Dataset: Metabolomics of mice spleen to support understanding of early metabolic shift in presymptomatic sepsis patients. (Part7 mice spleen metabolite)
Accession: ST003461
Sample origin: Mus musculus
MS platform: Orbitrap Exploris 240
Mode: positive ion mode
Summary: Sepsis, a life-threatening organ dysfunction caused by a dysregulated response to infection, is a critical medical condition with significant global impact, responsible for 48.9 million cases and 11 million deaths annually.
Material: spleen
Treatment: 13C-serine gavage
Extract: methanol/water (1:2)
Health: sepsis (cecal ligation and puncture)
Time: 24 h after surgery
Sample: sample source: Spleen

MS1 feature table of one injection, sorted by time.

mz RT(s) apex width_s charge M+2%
495.273 295 4.4e5 3 - -
376.679 295 4.4e5 3 1 -
345.224 295 4.0e5 3 - -
317.182 295 4.0e5 3 - -
359.240 295 2.1e6 3 - -
802.455 295 1.5e6 3 2 -
415.197 295 1.4e6 3 2 -
401.731 295 1.1e6 3 2 -
639.358 295 1.1e6 3 1 -
401.982 295 1.1e6 3 - -
244.129 295 9.9e5 5 1 -
308.150 295 4.3e5 3 - -
476.277 295 3.1e5 5 2 -
426.246 295 3.1e5 5 - -
402.247 295 2.8e5 3 - -
317.218 296 1.9e6 3 1 -
404.175 296 1.3e6 3 - -
113.035 296 7.0e5 3 - -
545.297 296 6.3e5 3 - -
237.090 296 4.0e5 3 - -
272.682 296 3.3e5 3 - -
154.050 297 1.8e6 3 - -
604.318 297 1.4e6 2 1 -
356.745 297 1.4e6 3 2 -
318.631 297 8.8e5 3 1 -
640.414 297 8.0e5 3 - -
427.279 297 7.2e5 2 - -
251.064 297 6.1e5 3 - -
168.066 297 5.7e5 3 - -
234.650 297 5.2e5 3 - -
175.048 297 4.9e5 2 - -
468.293 297 4.9e5 3 - -
613.971 297 4.2e5 2 - -
129.102 297 3.9e5 4 - -
454.241 297 3.7e5 3 - -
614.172 297 3.4e5 3 - -
359.265 297 2.9e6 3 1 -
260.635 297 2.8e6 3 - -
206.139 297 1.6e6 3 - -
520.263 297 1.6e6 3 1 -
197.626 297 1.3e6 3 - -
283.158 297 7.5e5 3 - -
406.698 297 7.4e5 3 2 -
432.220 297 7.2e5 2 - -
303.166 297 6.6e5 3 - -
518.282 297 6.2e5 2 - -
749.433 297 3.5e5 3 - -
314.171 297 2.9e5 9 - -
422.240 298 3.1e6 3 1 -
471.220 298 2.6e6 3 1 -
258.174 298 3.5e5 3 - -
398.203 298 3.0e5 5 - -
725.946 299 2.1e6 3 2 -
176.092 299 1.3e6 3 - -
483.265 299 9.9e5 3 3 -
274.140 299 7.0e5 3 - -
231.134 299 5.9e5 3 - -
724.395 299 4.8e5 2 2 -
399.709 299 3.5e5 3 - -
112.051 299 3.4e5 3 - -
482.236 299 2.2e6 3 1 13
480.293 299 2.2e6 3 1 -
852.961 299 9.2e5 3 2 -
232.137 299 7.7e5 3 - -
368.229 299 7.0e5 2 - -
427.234 299 6.8e5 3 - -
489.303 299 4.2e5 3 - -
768.400 299 3.4e5 3 - -
144.066 299 3.4e5 3 - -
290.171 299 3.1e5 4 - -
397.220 300 1.5e6 2 - -
260.160 300 1.2e6 3 1 -
136.076 300 1.1e6 3 - -
248.653 300 7.7e5 2 - -
291.119 301 1.2e6 3 - -
126.066 301 1.1e6 3 - -
225.121 301 7.8e5 3 - -
273.108 301 7.1e5 3 - -
320.182 301 5.3e5 3 - -
413.706 301 5.2e5 3 - -
635.380 301 4.2e5 3 - -
315.166 301 3.7e5 4 - -
338.182 301 2.9e5 3 - -
448.277 301 2.7e6 3 - -
157.097 301 2.5e6 3 - -
263.124 301 2.0e6 3 - -
322.107 301 1.9e6 3 - -
222.112 301 9.2e5 11 - -
147.076 301 7.8e5 3 - -
498.256 301 7.8e5 3 - -
389.251 301 6.9e5 3 - -
402.246 301 5.8e5 3 - -
635.581 301 4.4e5 4 - -
794.224 301 4.1e5 3 - -
72.081 301 3.6e5 3 - -
733.271 301 3.0e5 9 - -
436.272 302 1.5e6 3 2 -
441.209 302 1.1e6 3 - -
70.065 302 8.5e5 3 - -
340.198 302 7.9e5 3 - -
